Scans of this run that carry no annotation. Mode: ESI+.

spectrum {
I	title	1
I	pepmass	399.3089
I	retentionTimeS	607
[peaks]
(80.9481, 151)
(162.9976, 272)
(173.0805, 200)
(299.1802, 182)
(310.3222, 139)
(311.2965, 999)
(312.2630, 139)
(332.9907, 103)
(333.9302, 121)
(353.2293, 157)
(397.1777, 133)
(397.2895, 248)
(397.3424, 97)
}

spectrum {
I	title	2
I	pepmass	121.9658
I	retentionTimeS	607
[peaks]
(82.0264, 18)
(95.0611, 11)
(98.9508, 19)
(121.9663, 999)
}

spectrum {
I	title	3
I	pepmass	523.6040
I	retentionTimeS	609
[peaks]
(147.1182, 73)
(206.8627, 71)
(265.1062, 65)
(268.2662, 73)
(270.3130, 162)
(286.9898, 71)
(297.8966, 65)
(303.7118, 81)
(311.1397, 68)
(472.4737, 65)
(479.3211, 141)
(480.3117, 97)
(503.2343, 71)
(520.5800, 144)
(520.8582, 60)
(521.3765, 73)
(521.4380, 107)
(523.6006, 999)
}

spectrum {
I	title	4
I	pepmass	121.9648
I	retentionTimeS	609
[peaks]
(90.9399, 37)
(103.9543, 45)
(121.9667, 999)
}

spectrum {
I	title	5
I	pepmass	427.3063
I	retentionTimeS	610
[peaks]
(87.9789, 40)
(90.9799, 99)
(91.9770, 61)
(113.0615, 75)
(122.9806, 47)
(147.0164, 56)
(162.9978, 82)
(169.9880, 40)
(226.9528, 47)
(275.1914, 38)
(302.1667, 78)
(337.3181, 63)
(358.9673, 52)
(365.1842, 78)
(368.1535, 38)
(381.2038, 59)
(425.3156, 54)
(427.3021, 999)
}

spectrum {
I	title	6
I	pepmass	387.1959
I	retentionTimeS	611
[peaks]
(88.9995, 98)
(101.0775, 92)
(133.0843, 89)
(147.0072, 92)
(147.1172, 67)
(170.0297, 61)
(216.9179, 171)
(252.8748, 55)
(318.9895, 55)
(319.1866, 73)
(341.2020, 101)
(385.2539, 358)
(385.2984, 312)
(387.1994, 999)
}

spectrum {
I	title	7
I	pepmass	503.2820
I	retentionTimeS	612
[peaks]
(86.0014, 116)
(170.0320, 88)
(189.0730, 78)
(230.9916, 129)
(233.0318, 71)
(264.9789, 88)
(275.1767, 88)
(281.9942, 75)
(296.2939, 99)
(299.9654, 122)
(301.1429, 78)
(388.8504, 75)
(437.1920, 119)
(454.9971, 82)
(479.8108, 82)
(501.3308, 313)
(501.3853, 95)
(503.2801, 999)
}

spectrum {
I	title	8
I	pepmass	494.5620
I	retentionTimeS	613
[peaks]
(98.9846, 106)
(113.1344, 38)
(163.0015, 44)
(186.1911, 38)
(190.8727, 51)
(230.2458, 44)
(235.2449, 41)
(246.8085, 41)
(249.1214, 36)
(257.0787, 44)
(283.1718, 57)
(369.9853, 39)
(382.9624, 38)
(447.0975, 49)
(457.3451, 54)
(491.4312, 38)
(492.4771, 44)
(494.5674, 999)
}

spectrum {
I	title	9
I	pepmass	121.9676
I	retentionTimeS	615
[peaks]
(98.9482, 14)
(121.9663, 999)
}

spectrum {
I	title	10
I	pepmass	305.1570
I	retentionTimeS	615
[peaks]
(91.0565, 59)
(115.0569, 53)
(168.0295, 120)
(190.0176, 87)
(209.0401, 46)
(212.2400, 103)
(213.2523, 114)
(236.9904, 70)
(238.0339, 55)
(246.1034, 76)
(260.0896, 46)
(303.1435, 336)
(305.1552, 999)
}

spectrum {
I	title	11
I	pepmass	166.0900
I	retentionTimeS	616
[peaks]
(80.9497, 63)
(83.0619, 125)
(85.0449, 73)
(124.0868, 999)
(125.0845, 115)
(151.0162, 42)
}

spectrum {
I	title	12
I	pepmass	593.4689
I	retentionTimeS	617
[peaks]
(85.1052, 115)
(126.0950, 73)
(166.0847, 100)
(170.0287, 73)
(258.9279, 88)
(311.3122, 67)
(417.3391, 82)
(455.9852, 76)
(527.2655, 97)
(530.2330, 97)
(556.0856, 103)
(570.0565, 100)
(590.3779, 64)
(590.5847, 70)
(591.3757, 100)
(591.4131, 70)
(591.4658, 73)
(593.4634, 999)
}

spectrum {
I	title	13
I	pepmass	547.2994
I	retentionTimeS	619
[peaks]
(107.9736, 94)
(140.0713, 73)
(147.0139, 76)
(164.1132, 85)
(200.1655, 76)
(216.0685, 71)
(233.0179, 85)
(298.3498, 103)
(311.1346, 73)
(322.9565, 94)
(341.2087, 159)
(479.3243, 999)
(480.3303, 326)
(481.3208, 97)
(491.2875, 73)
(545.3687, 194)
(545.4824, 73)
(547.2961, 135)
}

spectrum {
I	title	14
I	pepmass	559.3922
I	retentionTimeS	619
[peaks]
(87.0427, 316)
(90.9765, 408)
(126.0693, 306)
(151.0143, 245)
(158.9632, 275)
(168.0407, 326)
(173.1612, 438)
(216.9250, 459)
(226.9542, 459)
(244.1080, 245)
(284.2965, 275)
(319.1627, 255)
(352.7949, 255)
(415.2721, 275)
(418.2767, 286)
(515.3237, 999)
(556.5496, 377)
(557.4391, 663)
}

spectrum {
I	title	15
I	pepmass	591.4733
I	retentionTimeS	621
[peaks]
(90.9784, 130)
(150.0309, 89)
(152.0887, 106)
(273.1866, 116)
(327.3351, 147)
(393.2038, 96)
(450.2365, 92)
(513.9960, 99)
(535.2064, 92)
(545.3561, 106)
(588.3790, 168)
(588.5552, 246)
(589.2264, 103)
(589.3518, 116)
(589.4117, 215)
(589.5514, 168)
(589.8925, 123)
(591.4719, 999)
}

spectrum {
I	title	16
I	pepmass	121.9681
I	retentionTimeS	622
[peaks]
(82.9409, 17)
(103.9536, 18)
(121.9660, 999)
}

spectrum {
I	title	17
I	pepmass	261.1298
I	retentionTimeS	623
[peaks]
(125.0310, 81)
(188.0175, 112)
(217.0531, 53)
(261.1287, 999)
}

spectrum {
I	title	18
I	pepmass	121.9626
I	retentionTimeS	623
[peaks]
(98.9496, 31)
(105.0698, 20)
(121.9661, 999)
}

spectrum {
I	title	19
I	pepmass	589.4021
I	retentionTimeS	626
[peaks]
(81.0342, 90)
(214.1525, 114)
(226.9534, 85)
(233.1711, 85)
(243.8580, 88)
(286.2072, 120)
(310.3130, 101)
(311.3413, 93)
(342.8620, 125)
(376.9312, 82)
(386.9665, 85)
(451.0180, 82)
(585.8994, 106)
(586.4453, 85)
(587.4124, 181)
(587.4771, 96)
(587.5492, 771)
(589.4028, 999)
}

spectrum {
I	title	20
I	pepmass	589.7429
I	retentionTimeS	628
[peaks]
(80.9481, 119)
(115.0555, 129)
(115.1148, 101)
(137.0613, 115)
(158.9599, 140)
(185.1391, 147)
(190.0214, 151)
(226.9453, 108)
(245.1282, 137)
(285.2043, 129)
(305.2134, 126)
(351.2480, 101)
(399.2754, 97)
(586.9869, 97)
(587.3051, 101)
(587.4086, 266)
(587.5499, 999)
(589.7466, 910)
}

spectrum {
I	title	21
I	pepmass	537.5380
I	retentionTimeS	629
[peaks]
(98.9809, 46)
(122.1356, 48)
(281.2930, 153)
(282.2779, 999)
(283.2813, 144)
(299.3117, 142)
(417.2231, 40)
(479.3374, 47)
(537.5377, 373)
}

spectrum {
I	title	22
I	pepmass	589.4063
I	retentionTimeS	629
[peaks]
(90.9764, 59)
(99.0786, 51)
(168.0354, 59)
(174.9534, 53)
(185.1349, 55)
(193.1535, 74)
(226.9502, 88)
(284.9128, 63)
(367.9619, 53)
(394.9736, 53)
(430.2755, 57)
(445.2859, 51)
(446.3130, 55)
(483.3666, 57)
(586.0464, 51)
(587.4136, 166)
(587.5468, 389)
(589.4041, 999)
}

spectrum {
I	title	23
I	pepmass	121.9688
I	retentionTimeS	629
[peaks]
(90.9366, 31)
(107.0714, 22)
(121.9657, 999)
}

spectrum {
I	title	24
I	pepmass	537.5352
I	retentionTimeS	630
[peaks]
(281.2896, 72)
(282.2786, 999)
(283.2823, 197)
(299.3042, 229)
(300.3079, 45)
(535.3157, 40)
(537.5333, 771)
}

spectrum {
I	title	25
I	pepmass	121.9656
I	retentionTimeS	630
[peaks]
(95.0573, 15)
(103.9543, 34)
(105.0723, 15)
(121.9664, 999)
}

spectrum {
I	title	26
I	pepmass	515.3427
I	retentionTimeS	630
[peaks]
(80.9484, 657)
(84.0435, 579)
(249.0975, 631)
(255.0071, 500)
(274.2829, 473)
(287.0013, 973)
(302.8806, 684)
(309.0292, 500)
(325.1459, 552)
(358.0982, 500)
(387.9810, 657)
(450.3145, 631)
(457.3440, 552)
(463.4206, 999)
(473.0006, 921)
(490.8144, 605)
(512.5208, 605)
(513.3316, 631)
}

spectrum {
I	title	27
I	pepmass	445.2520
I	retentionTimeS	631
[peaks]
(105.0059, 167)
(132.9887, 172)
(158.0149, 139)
(178.1272, 86)
(209.1053, 139)
(226.9510, 134)
(230.2077, 91)
(296.9931, 96)
(302.1408, 115)
(309.0041, 129)
(342.1932, 96)
(381.2913, 86)
(385.2569, 100)
(399.2312, 139)
(442.3870, 134)
(443.0034, 96)
(443.2959, 999)
(443.3261, 421)
}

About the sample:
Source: Homo sapiens
Instrument: maXis
Study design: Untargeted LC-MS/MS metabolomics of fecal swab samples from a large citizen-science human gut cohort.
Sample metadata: material: feces; extract: 90% ethanol, resuspended in 50% methanol; clinical group: healthy
Title: AmericanGut3K dataset
Accession: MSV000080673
